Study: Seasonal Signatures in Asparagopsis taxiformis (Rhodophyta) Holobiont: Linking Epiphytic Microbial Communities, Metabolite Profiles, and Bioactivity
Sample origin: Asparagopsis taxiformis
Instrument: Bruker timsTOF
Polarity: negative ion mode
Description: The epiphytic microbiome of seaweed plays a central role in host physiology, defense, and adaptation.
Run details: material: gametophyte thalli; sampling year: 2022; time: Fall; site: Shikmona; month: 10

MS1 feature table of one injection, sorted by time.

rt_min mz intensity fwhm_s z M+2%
6.76 470.732 7.0e3 7 - -
6.76 291.200 4.9e3 19 - -
6.76 280.846 4.4e3 9 - -
6.76 464.735 4.3e3 11 - -
6.76 684.740 3.4e3 7 - -
6.76 340.922 2.6e3 9 - -
6.76 332.782 2.5e3 7 - -
6.76 435.278 2.5e3 11 - -
6.76 540.617 1.8e3 9 - -
6.76 356.917 1.6e3 11 - -
6.79 430.759 6.8e3 7 - -
6.79 432.757 6.6e3 7 - -
6.79 258.908 6.3e3 9 - -
6.79 256.910 6.1e3 9 - -
6.79 414.746 4.9e3 9 - -
6.79 420.741 4.8e3 7 - -
6.79 756.540 4.4e3 7 - -
6.79 336.817 3.0e3 7 - -
6.79 830.831 2.3e3 19 - -
6.79 752.904 2.3e3 17 - -
6.79 330.830 2.0e3 19 - -
6.79 562.712 1.7e3 8 - -
6.79 318.740 1.2e3 19 - -
6.82 604.663 8.4e3 10 - -
6.82 610.658 7.5e3 8 - -
6.82 750.906 5.9e3 20 - -
6.82 562.668 5.6e3 8 - -
6.82 654.649 5.5e3 8 - -
6.82 556.675 5.4e3 10 - -
6.82 588.565 5.3e3 10 - -
6.82 374.734 5.2e3 8 - -
6.82 522.740 4.7e3 8 - -
6.82 656.646 4.3e3 7 - -
6.82 652.650 4.2e3 8 - -
6.82 530.732 3.8e3 8 3 -
6.82 832.829 3.4e3 17 - -
6.82 394.741 2.8e3 9 - -
6.82 396.739 2.6e3 7 - -
6.82 612.657 2.0e3 7 - -
6.82 590.563 1.6e3 7 - -
6.86 594.627 8.3e3 7 3 -
6.86 596.623 8.2e3 7 - -
6.86 350.851 7.8e3 8 - -
6.86 586.568 7.6e3 8 - -
6.86 354.847 7.3e3 10 - -
6.86 518.695 5.3e3 7 - -
6.86 584.570 5.1e3 8 - -
6.86 598.622 4.9e3 7 - -
6.86 454.661 4.7e3 6 - -
6.86 690.497 4.1e3 8 - -
6.86 688.496 3.9e3 8 - -
6.86 798.348 3.8e3 5 - -
6.86 592.628 3.7e3 7 - -
6.86 770.504 2.8e3 13 - -
6.86 482.673 2.7e3 8 - -
6.86 210.840 2.3e3 46 - -
6.86 570.746 2.1e3 15 - -
6.86 568.748 1.9e3 28 - -
6.86 574.739 1.8e3 17 - -
6.86 572.742 1.8e3 8 - -
6.86 528.681 1.8e3 12 - -
6.86 338.753 1.8e3 23 - -
6.86 142.917 1.3e3 10 - -
6.88 452.663 6.3e3 6 - -
6.88 640.574 5.7e3 6 - -
6.88 450.664 5.1e3 8 - -
6.88 340.751 3.4e3 32 - -
6.88 774.416 3.1e3 12 - -
6.88 402.748 2.6e3 28 - -
6.88 684.756 2.2e3 6 - -
6.88 682.497 2.1e3 16 - -
6.88 480.676 2.1e3 10 - -
6.90 212.838 5.6e3 21 - -
6.90 260.842 5.1e3 13 - -
6.90 596.653 4.7e3 8 - -
6.90 256.846 4.5e3 13 - -
6.90 724.450 4.3e3 8 - -
6.90 726.448 4.3e3 8 - -
6.90 686.756 3.6e3 10 - -
6.90 722.451 2.7e3 8 - -
6.90 598.652 2.4e3 6 - -
6.90 728.447 2.3e3 6 - -
6.90 688.753 2.1e3 8 - -
6.90 400.750 2.1e3 25 - -
6.90 372.754 2.0e3 8 - -
6.93 311.169 6.8e3 12 - -
6.93 374.752 2.0e3 6 - -
6.93 564.595 1.7e3 6 - -
6.93 204.914 1.6e3 35 - -
6.93 320.823 1.6e3 19 - -
6.96 494.632 7.6e3 10 - -
6.96 758.484 7.6e3 9 - -
6.96 742.523 7.6e3 8 - -
6.96 754.487 7.4e3 7 - -
6.96 496.630 6.2e3 8 - -
6.96 458.629 5.3e3 7 - -
6.96 246.925 5.2e3 9 - -
6.96 744.522 5.2e3 7 - -
6.96 248.923 4.8e3 7 - -
6.96 492.635 4.4e3 10 - -
6.96 460.627 4.0e3 7 - -
6.96 490.740 3.0e3 7 - -
6.96 312.823 2.5e3 75 - -
6.96 162.901 2.5e3 34 - -
6.96 498.628 2.3e3 6 - -
6.96 802.342 1.8e3 13 - -
6.96 316.740 1.7e3 59 - -
6.99 416.921 7.8e3 10 - -
6.99 422.739 7.2e3 9 - -
6.99 424.736 7.0e3 9 - -
6.99 600.601 6.7e3 7 - -
6.99 488.743 6.0e3 9 - -
6.99 598.604 6.0e3 7 - -
6.99 560.585 5.9e3 7 - -
6.99 562.583 5.3e3 8 - -
6.99 486.745 4.8e3 9 - -
6.99 318.847 4.3e3 7 - -
6.99 328.746 4.0e3 7 - -
6.99 418.918 4.0e3 12 - -
6.99 414.923 4.0e3 10 - -
6.99 360.737 4.0e3 17 - -
6.99 358.739 3.9e3 21 - -
6.99 558.587 3.6e3 7 - -
6.99 602.598 3.5e3 7 - -
6.99 516.659 2.9e3 14 - -
6.99 508.573 2.9e3 7 - -
6.99 618.610 2.8e3 7 - -
6.99 260.825 2.5e3 16 - -
6.99 518.657 2.3e3 22 - -
6.99 490.957 2.3e3 9 - -
6.99 320.844 2.2e3 9 - -
6.99 570.762 1.6e3 9 - -
7.02 512.636 8.2e3 11 - -
7.02 514.634 7.1e3 11 - -
7.02 387.866 6.5e3 7 - -
7.02 305.216 4.6e3 10 - -
7.02 738.519 4.0e3 13 - -
7.02 356.742 2.4e3 14 - -
7.02 258.827 2.2e3 17 - -
7.02 162.961 1.3e3 28 - -
7.05 436.735 8.5e3 8 - -
7.05 656.592 8.2e3 9 - -
7.05 434.737 6.8e3 8 - -
7.05 642.576 6.7e3 9 - -
7.05 646.573 5.9e3 9 - -
7.05 786.503 4.1e3 9 - -
7.05 206.950 3.7e3 142 - -
7.05 662.585 3.2e3 6 - -
7.05 518.593 2.9e3 8 - -
7.05 516.595 2.7e3 8 - -
7.05 438.732 2.7e3 6 - -
7.05 654.594 2.6e3 6 - -
7.05 784.504 2.5e3 6 - -
7.05 788.501 2.4e3 6 - -
7.05 432.740 2.4e3 8 - -
7.05 736.517 2.0e3 8 - -
7.05 648.574 2.0e3 16 - -
7.05 312.836 1.5e3 7 - -
7.07 720.487 2.0e3 12 - -
7.07 718.491 2.0e3 5 - -
7.07 644.508 1.5e3 20 - -
7.09 122.968 3.2e3 152 - -
7.09 514.663 3.1e3 14 - -
7.09 423.661 3.0e3 7 - -
7.09 274.182 2.6e3 9 - -
7.09 388.749 2.6e3 14 - -
7.09 390.748 2.5e3 10 - -
7.09 244.787 1.5e3 18 - -
7.11 287.223 5.8e3 47 - -
7.11 592.593 5.4e3 5 - -
7.11 594.591 4.4e3 5 - -
7.11 590.595 3.2e3 7 - -
7.11 353.201 3.1e3 5 - -
7.11 510.670 3.1e3 5 - -
7.11 672.517 2.7e3 11 - -
7.14 804.462 5.6e3 6 - -
7.14 806.460 5.2e3 6 - -
7.14 802.465 4.6e3 6 - -
7.14 195.139 3.8e3 6 - -
7.14 808.459 2.9e3 6 - -
7.14 638.582 2.2e3 7 - -
7.14 670.515 1.7e3 6 - -
7.16 688.531 8.0e3 8 - -
7.16 576.539 7.4e3 8 - -
7.16 284.823 6.0e3 8 - -
7.16 674.516 5.7e3 12 - -
7.16 714.430 5.0e3 5 - -
7.16 848.412 4.8e3 7 - -
7.16 570.545 4.8e3 8 - -
7.16 288.819 4.7e3 7 - -
7.16 850.409 4.5e3 8 - -
7.16 668.512 2.9e3 8 - -
7.16 138.922 2.7e3 23 - -
7.16 136.924 2.5e3 45 - -
7.16 758.421 2.2e3 7 - -
7.16 412.689 2.1e3 7 - -
7.16 550.662 2.1e3 7 - -
7.16 414.685 1.8e3 12 - -
7.16 702.936 1.5e3 11 - -
7.16 684.512 1.3e3 8 - -
7.19 466.678 6.0e3 8 - -
7.19 682.508 4.9e3 8 - -
7.19 464.680 4.4e3 7 - -
7.19 386.753 3.9e3 12 - -
7.19 384.755 3.7e3 8 - -
7.19 468.677 3.6e3 8 - -
7.19 350.752 3.5e3 15 - -
7.19 252.752 3.1e3 12 - -
7.19 250.754 2.8e3 12 - -
7.19 626.649 2.7e3 12 - -
7.19 852.405 2.6e3 7 - -
7.19 628.645 2.6e3 12 - -
7.19 714.929 2.1e3 12 - -
7.19 630.644 1.6e3 7 - -
7.22 714.463 8.4e3 8 - -
7.22 710.466 8.4e3 8 - -
7.22 596.606 8.1e3 8 - -
7.22 590.612 8.1e3 6 - -
7.22 456.640 7.2e3 7 - -
7.22 514.683 6.8e3 11 - -
7.22 293.178 6.6e3 10 - -
7.22 510.686 6.5e3 8 - -
7.22 372.754 6.2e3 8 - -
7.22 374.752 6.1e3 8 - -
7.22 352.849 6.0e3 8 - -
7.22 458.638 5.3e3 7 - -
7.22 454.642 5.1e3 7 - -
7.22 430.760 4.8e3 8 - -
7.22 432.759 3.8e3 10 - -
7.22 576.656 3.5e3 15 - -
7.22 454.678 3.2e3 6 - -
7.22 350.852 3.1e3 6 - -
7.22 235.135 3.0e3 7 - -
7.22 354.848 3.0e3 6 - -
7.22 434.773 2.8e3 10 - -
7.22 352.750 2.7e3 13 - -
7.22 326.834 2.6e3 8 - -
7.22 708.469 2.5e3 7 - -
7.22 676.592 2.3e3 12 - -
7.22 614.584 2.2e3 9 - -
7.22 728.486 2.1e3 11 - -
7.22 598.602 2.1e3 11 - -
7.22 434.758 2.0e3 7 - -
7.22 704.934 1.5e3 14 - -
7.22 722.496 1.3e3 11 - -
7.25 664.479 8.4e3 8 - -
7.25 608.588 8.3e3 11 - -
7.25 335.223 7.2e3 6 - -
7.25 674.594 6.2e3 12 - -
7.25 340.832 6.2e3 10 - -
7.25 612.585 5.9e3 9 - -
7.25 770.438 5.8e3 12 - -
7.25 818.424 5.4e3 12 - -
7.25 368.826 5.3e3 9 - -
7.25 772.436 4.9e3 12 - -
7.25 668.600 4.7e3 12 - -
7.25 606.590 4.5e3 10 - -
7.25 668.476 4.4e3 8 - -
7.25 816.426 4.3e3 12 - -
7.25 820.421 4.2e3 9 - -
7.25 662.482 4.1e3 7 - -
7.25 338.834 3.5e3 12 - -
7.25 420.740 3.4e3 13 - -
7.25 352.795 3.3e3 10 - -
7.25 768.440 3.2e3 12 - -
7.25 774.434 3.1e3 11 - -
7.25 658.575 3.0e3 10 - -
7.25 564.598 2.8e3 8 - -
7.25 366.828 2.7e3 10 - -
7.25 574.659 2.7e3 13 - -
7.25 446.755 2.4e3 8 - -
7.25 528.664 2.3e3 13 - -
7.25 366.812 2.3e3 9 - -
7.25 578.654 2.3e3 13 - -
7.25 640.525 2.1e3 16 - -
7.25 822.418 2.1e3 7 - -
7.25 452.749 2.1e3 10 - -
7.25 726.488 2.0e3 14 - -
7.25 446.739 2.0e3 7 - -
7.25 286.903 1.8e3 6 - -
7.25 774.474 1.8e3 7 - -
7.25 724.491 1.8e3 10 - -
7.25 350.798 1.7e3 6 - -
7.25 644.703 1.7e3 9 - -
7.25 814.428 1.7e3 8 - -
7.25 482.673 1.6e3 9 - -
7.25 736.501 1.6e3 7 - -
7.25 526.666 1.5e3 7 - -
7.25 416.744 1.5e3 8 - -
7.25 404.763 1.4e3 6 - -
7.27 450.750 6.1e3 10 - -
7.27 798.469 5.8e3 9 - -
7.27 688.654 5.8e3 10 - -
7.27 448.752 5.2e3 13 - -
7.27 560.697 3.9e3 8 - -
7.27 794.471 3.6e3 10 - -
7.27 690.652 3.5e3 9 - -
7.27 384.673 3.3e3 8 - -
7.27 752.520 3.3e3 11 - -
7.27 800.460 3.2e3 26 - -
7.27 342.830 3.0e3 12 - -
7.27 510.657 2.9e3 11 - -
7.27 508.657 2.8e3 25 - -
7.27 298.758 2.7e3 13 - -
7.27 172.883 2.7e3 65 - -
7.27 370.824 2.4e3 10 - -
7.27 750.522 2.1e3 10 - -
7.27 772.474 2.1e3 9 - -
7.27 382.676 2.0e3 6 - -
7.27 318.742 1.8e3 13 - -
7.27 642.707 1.6e3 12 - -
7.27 756.519 1.5e3 7 - -
7.27 320.739 1.5e3 7 - -
7.27 692.651 1.3e3 6 - -
7.30 712.549 7.5e3 13 - -
7.30 720.542 7.1e3 12 - -
7.30 620.606 6.0e3 20 - -
7.30 164.920 5.4e3 40 - -
7.30 622.604 4.8e3 16 - -
7.30 796.470 4.7e3 11 - -
7.30 686.656 3.4e3 9 - -
7.30 562.695 2.9e3 8 - -
7.30 170.886 2.6e3 12 - -
7.30 366.728 2.6e3 10 - -
7.30 624.601 2.2e3 14 - -
7.30 604.593 2.2e3 10 - -
7.30 558.699 2.0e3 8 - -
7.30 540.680 1.7e3 11 - -
7.30 217.837 1.3e3 20 - -
7.32 383.245 1.9e3 10 - -
7.32 722.540 1.4e3 5 - -
7.34 434.670 7.7e3 5 - -
7.34 534.587 4.9e3 7 - -
7.34 532.590 4.8e3 5 - -
7.34 514.699 4.4e3 5 - -
7.34 516.698 3.4e3 5 - -
7.34 512.701 3.4e3 4 - -
7.34 418.760 3.0e3 4 - -
7.34 452.664 2.9e3 5 - -
7.34 420.757 2.8e3 5 - -
7.34 530.592 2.3e3 4 - -
7.34 258.925 2.1e3 5 - -
7.34 450.665 2.1e3 4 - -
7.34 392.719 2.0e3 7 - -
7.34 394.719 1.7e3 11 - -
7.34 602.596 1.7e3 8 - -
7.34 454.662 1.7e3 5 - -
7.34 299.260 1.7e3 7 - -
7.34 416.762 1.5e3 9 - -
7.35 188.940 7.8e3 142 - -
7.35 198.840 5.1e3 7 - -
7.35 202.836 5.0e3 7 - -
7.35 166.917 4.6e3 42 - -
7.35 606.644 4.2e3 4 - -
7.35 228.932 3.5e3 144 - -
7.35 353.234 2.4e3 14 - -
7.35 602.648 2.4e3 11 - -
7.35 764.956 1.4e3 11 - -
7.37 766.954 1.8e3 21 - -
7.37 506.662 1.7e3 24 - -
7.37 262.839 1.5e3 11 - -
7.39 562.674 1.7e3 13 - -
7.39 504.667 1.6e3 10 - -
7.39 564.670 1.5e3 9 - -
7.39 728.980 1.1e3 9 - -
7.41 550.614 8.2e3 11 - -
7.41 355.213 5.1e3 7 - -
7.41 225.186 4.1e3 8 - -
7.41 552.612 4.1e3 9 - -
7.41 710.552 1.9e3 22 - -
7.41 662.606 1.6e3 8 - -
7.41 660.608 1.4e3 8 - -
7.41 582.690 1.3e3 6 - -
7.43 610.617 6.4e3 12 - -
7.43 604.625 6.2e3 11 - -
7.43 546.618 4.8e3 11 - -
7.43 685.030 1.5e3 18 - -
7.43 664.604 1.4e3 5 - -
7.43 204.914 1.3e3 7 - -
7.43 752.922 1.2e3 5 - -
7.44 482.673 1.6e3 6 - -
7.44 210.888 1.4e3 23 - -
7.46 708.555 3.1e3 14 - -
7.46 136.878 2.1e3 170 - -
7.46 568.692 2.0e3 6 - -
7.46 522.685 1.9e3 9 - -
7.46 526.683 1.9e3 22 - -
7.46 508.728 1.9e3 15 - -
7.46 702.560 1.8e3 18 - -
7.46 544.706 1.4e3 10 - -
7.46 588.600 1.3e3 17 - -
7.48 325.203 7.5e3 7 - -
7.48 276.800 6.5e3 156 - -
7.48 752.505 5.9e3 21 - -
7.48 656.566 5.7e3 24 - -
7.48 748.508 5.3e3 20 - -
7.48 552.680 4.9e3 20 - -
7.48 706.556 3.9e3 19 - -
7.48 588.656 3.9e3 15 - -
7.48 606.999 3.7e3 13 - -
